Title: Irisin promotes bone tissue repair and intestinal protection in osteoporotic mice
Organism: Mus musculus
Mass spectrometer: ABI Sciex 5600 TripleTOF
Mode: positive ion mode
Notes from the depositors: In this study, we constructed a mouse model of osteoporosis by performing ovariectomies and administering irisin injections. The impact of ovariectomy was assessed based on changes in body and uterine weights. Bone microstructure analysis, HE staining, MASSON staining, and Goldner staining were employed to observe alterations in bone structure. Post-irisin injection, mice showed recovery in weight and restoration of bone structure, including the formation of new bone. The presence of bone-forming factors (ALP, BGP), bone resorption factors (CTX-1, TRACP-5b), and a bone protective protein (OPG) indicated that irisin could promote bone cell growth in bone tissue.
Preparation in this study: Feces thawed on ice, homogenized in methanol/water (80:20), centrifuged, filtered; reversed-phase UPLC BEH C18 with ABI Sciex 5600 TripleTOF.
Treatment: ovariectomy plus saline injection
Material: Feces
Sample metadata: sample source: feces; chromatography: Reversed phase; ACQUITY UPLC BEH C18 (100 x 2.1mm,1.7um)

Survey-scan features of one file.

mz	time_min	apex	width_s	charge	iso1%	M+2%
174.1854	3.41	4.1e6	5	-	-	-
219.1383	3.41	3.2e6	6	-	-	-
211.1330	3.42	6.2e6	6	1	13	-
479.1704	3.42	2.8e6	4	1	30	-
247.1542	3.42	1.9e6	5	-	-	-
140.1070	3.42	1.8e6	8	-	-	-
165.1275	3.42	1.2e6	6	-	-	-
235.1331	3.42	1.1e6	10	-	-	-
494.2420	3.42	1.1e6	6	-	-	-
339.1918	3.43	7.6e6	6	1	19	-
295.0968	3.43	5.6e6	6	1	18	-
243.0879	3.43	4.7e6	5	1	12	-
348.1447	3.43	3.2e6	6	1	21	-
445.2336	3.43	2.3e6	4	-	-	-
333.2065	3.43	2.2e6	14	1	21	-
636.4167	3.43	2.0e6	7	1	34	-
205.5493	3.43	1.9e6	8	2	29	-
273.0760	3.43	1.8e6	5	-	-	-
317.2114	3.43	1.7e6	8	-	-	-
641.3725	3.43	1.7e6	6	1	27	-
513.1757	3.43	1.1e6	5	-	-	-
323.1970	3.43	1.0e6	8	-	-	-
334.2379	3.43	9.2e5	8	-	-	-
153.0911	3.43	9.2e5	106	-	-	-
164.0707	3.44	8.5e6	6	1	8	-
130.0864	3.44	5.3e6	6	-	-	-
359.1970	3.44	2.4e6	5	1	23	-
397.1795	3.44	1.4e6	4	-	-	-
171.1017	3.46	2.7e6	6	-	-	-
125.0963	3.46	2.3e6	34	-	-	-
335.1030	3.46	1.2e6	5	-	-	-
447.1769	3.46	1.2e6	4	-	-	-
189.1123	3.46	1.1e6	5	-	-	-
335.1969	3.46	8.5e5	4	-	-	-
194.1177	3.47	4.6e6	9	-	-	-
271.0604	3.47	3.2e6	5	1	19	-
212.1282	3.47	2.0e6	10	-	-	-
332.2116	3.47	1.3e6	6	-	-	-
394.2958	3.47	1.2e6	5	-	-	-
623.3444	3.47	1.1e6	9	-	-	-
536.2972	3.47	9.8e5	4	-	-	-
499.1967	3.47	9.7e5	6	-	-	-
307.1655	3.48	3.5e6	5	1	18	-
330.2641	3.48	1.8e6	7	-	-	-
680.4427	3.48	1.8e6	8	1	34	-
685.3976	3.48	1.6e6	9	1	31	-
197.1173	3.48	1.3e6	8	-	-	-
362.1505	3.48	1.2e6	4	-	-	-
239.1642	3.49	2.1e6	12	-	-	-
314.1599	3.52	3.0e6	7	1	21	-
349.2585	3.52	1.5e6	17	-	-	-
486.2235	3.52	9.7e5	7	-	-	-
424.3056	3.52	8.9e5	14	-	-	-
228.1594	3.53	5.2e6	6	2	26	-
309.2062	3.53	4.3e6	17	1	20	-
333.2424	3.53	4.2e6	6	1	19	-
315.2320	3.53	3.2e6	11	1	22	-
354.2251	3.53	2.2e6	6	2	28	-
219.1542	3.53	2.0e6	6	2	28	-
297.2215	3.53	1.8e6	10	1	21	-
306.2638	3.53	1.7e6	4	-	-	-
724.4693	3.53	1.6e6	5	-	-	-
327.2168	3.53	1.5e6	18	-	-	-
363.2381	3.53	1.4e6	12	-	-	-
729.4240	3.53	1.3e6	7	-	-	-
110.0715	3.53	1.1e6	4	-	-	-
107.0706	3.53	9.7e5	14	-	-	-
331.2477	3.53	8.6e5	9	-	-	-
354.2509	3.53	8.5e5	9	-	-	-
345.2061	3.54	8.4e6	4	1	22	-
210.1126	3.54	4.3e6	25	1	12	-
163.1329	3.54	4.1e6	12	-	-	-
166.0863	3.54	2.8e6	11	-	-	-
363.2168	3.54	2.4e6	5	-	-	-
148.0757	3.54	2.4e6	11	-	-	-
301.1547	3.54	2.2e6	10	-	-	-
457.3278	3.54	1.8e6	6	-	-	-
381.2274	3.54	1.6e6	7	-	-	-
589.3023	3.54	1.6e6	8	1	38	-
190.0863	3.54	1.3e6	5	-	-	-
194.0811	3.54	1.2e6	9	-	-	-
341.1475	3.54	1.0e6	9	-	-	-
638.3265	3.54	9.9e5	8	-	-	-
297.1702	3.55	1.4e6	4	-	-	-
911.4908	3.55	1.0e6	3	-	-	-
265.1434	3.55	9.5e5	12	-	-	-
773.4497	3.55	9.4e5	6	-	-	-
376.2380	3.56	2.0e6	6	2	38	-
292.2270	3.56	2.0e6	7	-	-	-
237.1849	3.56	1.7e6	7	-	-	-
318.2092	3.56	9.3e5	9	-	-	-
278.2117	3.56	9.2e5	9	-	-	-
299.0913	3.58	2.3e6	5	-	-	-
158.1176	3.58	1.1e6	10	-	-	-
768.4951	3.58	9.6e5	9	-	-	-
343.1647	3.58	9.6e5	11	-	-	-
313.2163	3.59	2.7e6	7	1	24	-
301.1185	3.59	2.4e6	12	1	16	-
333.1445	3.59	2.0e6	9	-	-	-
443.2182	3.59	1.2e6	5	-	-	-
332.2302	3.59	9.5e5	6	-	-	-
450.2966	3.60	7.0e6	8	1	29	-
496.3039	3.60	5.0e6	9	1	22	-
311.2006	3.60	3.4e6	6	1	25	-
283.2057	3.60	2.7e6	5	1	26	-
317.1498	3.60	2.2e6	4	-	-	-
234.1488	3.60	2.1e6	5	-	-	-
233.1173	3.60	1.7e6	5	-	-	-
435.2859	3.60	1.5e6	46	1	32	-
252.1250	3.60	1.5e6	6	-	-	-
263.1278	3.60	1.1e6	6	-	-	-
261.1305	3.60	1.1e6	6	-	-	-
812.5219	3.60	1.0e6	6	-	-	-
272.6382	3.60	9.7e5	6	-	-	-
382.2592	3.60	9.4e5	6	-	-	-
206.0811	3.60	8.9e5	6	-	-	-
150.0914	3.61	3.0e6	7	-	-	-
253.1953	3.61	2.2e6	6	-	-	-
398.2517	3.61	1.8e6	6	2	38	-
196.0968	3.61	1.4e6	8	-	-	-
299.2007	3.61	1.2e6	9	-	-	-
516.2991	3.62	7.2e6	5	1	31	-
637.3234	3.62	2.6e6	9	-	-	-
417.3325	3.62	2.5e6	5	1	27	-
147.1168	3.62	1.7e6	6	-	-	-
335.2219	3.62	1.5e6	14	-	-	-
462.2679	3.62	1.5e6	11	1	38	-
621.2920	3.62	1.1e6	9	-	-	-
364.2226	3.62	9.3e5	6	-	-	-
303.1341	3.64	7.9e6	6	1	18	-
335.1601	3.64	5.6e6	6	1	16	-
190.0499	3.64	2.1e6	6	-	-	-
206.1903	3.64	1.9e6	6	-	-	-
176.0706	3.64	1.8e6	6	-	-	-
484.2447	3.64	1.6e6	6	-	-	-
227.1278	3.64	1.5e6	7	-	-	-
420.2635	3.64	1.4e6	6	2	47	-
325.1758	3.64	1.3e6	6	-	-	-
448.3148	3.64	1.2e6	26	-	-	-
306.2429	3.64	1.0e6	4	-	-	-
411.1917	3.65	1.8e6	5	-	-	-
209.1173	3.65	1.3e6	9	-	-	-
191.1067	3.65	1.0e6	10	-	-	-
379.2956	3.65	8.8e5	6	-	-	-
228.1232	3.66	8.5e6	6	1	12	-
182.1177	3.66	5.1e6	6	1	11	-
336.2535	3.66	3.3e6	6	1	23	-
351.2168	3.66	1.9e6	9	-	-	-
639.3388	3.66	1.3e6	5	1	47	-
200.1281	3.66	9.5e5	6	-	-	-
430.3036	3.66	8.8e5	28	-	-	-
350.2537	3.67	8.7e6	10	1	18	20
334.2046	3.67	3.6e6	4	1	16	-
237.1486	3.67	1.7e6	14	-	-	-
338.1598	3.67	1.3e6	7	-	-	-
641.3543	3.67	1.2e6	3	-	-	-
432.3323	3.67	1.1e6	5	-	-	-
442.2780	3.67	1.0e6	5	-	-	-
108.0811	3.67	9.6e5	6	-	-	-
144.0808	3.68	1.7e6	6	-	-	-
207.1592	3.68	1.0e6	8	-	-	-
433.3316	3.69	5.0e6	24	-	-	-
162.0914	3.69	4.3e6	6	-	-	-
537.3902	3.69	3.4e6	4	1	35	-
315.1230	3.71	2.1e6	9	-	-	-
416.3373	3.72	1.9e6	8	-	-	-
155.0469	3.72	1.5e6	5	-	-	-
315.1958	3.72	1.5e6	8	-	-	-
98.9846	3.72	1.3e6	7	-	-	-
450.2679	3.72	1.3e6	4	-	-	-
486.2888	3.72	1.2e6	3	-	-	-
498.2888	3.73	5.6e6	6	1	27	-
308.2220	3.74	2.4e6	6	1	22	-
267.1382	3.74	2.3e6	4	-	-	-
310.2377	3.74	1.8e6	9	-	-	-
285.1487	3.74	1.1e6	6	-	-	-
436.2697	3.75	2.6e6	13	1	24	-
543.8192	3.75	2.0e6	4	2	65	-
365.2329	3.75	1.1e6	19	-	-	-
432.2962	3.75	1.1e6	15	-	-	-
245.1173	3.75	9.3e5	5	-	-	-
351.1915	3.75	8.7e5	6	-	-	-
255.0652	3.78	3.9e6	5	1	13	-
358.2048	3.78	2.9e6	8	1	23	-
271.0966	3.78	2.2e6	55	-	-	-
111.0807	3.78	1.4e6	126	-	-	-
383.1273	3.78	1.4e6	6	-	-	-
415.1869	3.78	1.4e6	6	-	-	-
486.2238	3.78	1.1e6	6	-	-	-
262.1077	3.79	3.3e6	5	1	15	-
138.0914	3.79	2.4e6	7	-	-	-
421.2586	3.79	2.1e6	33	1	31	-
222.1125	3.79	1.3e6	68	-	-	-
216.1020	3.79	1.1e6	5	-	-	-
241.1436	3.80	1.7e6	8	-	-	-
257.0810	3.81	6.6e6	5	1	14	-
441.3332	3.81	2.1e6	14	-	-	-
340.1760	3.81	1.6e6	5	-	-	-
467.3370	3.81	1.2e6	8	-	-	-
157.1224	3.81	1.1e6	11	-	-	-
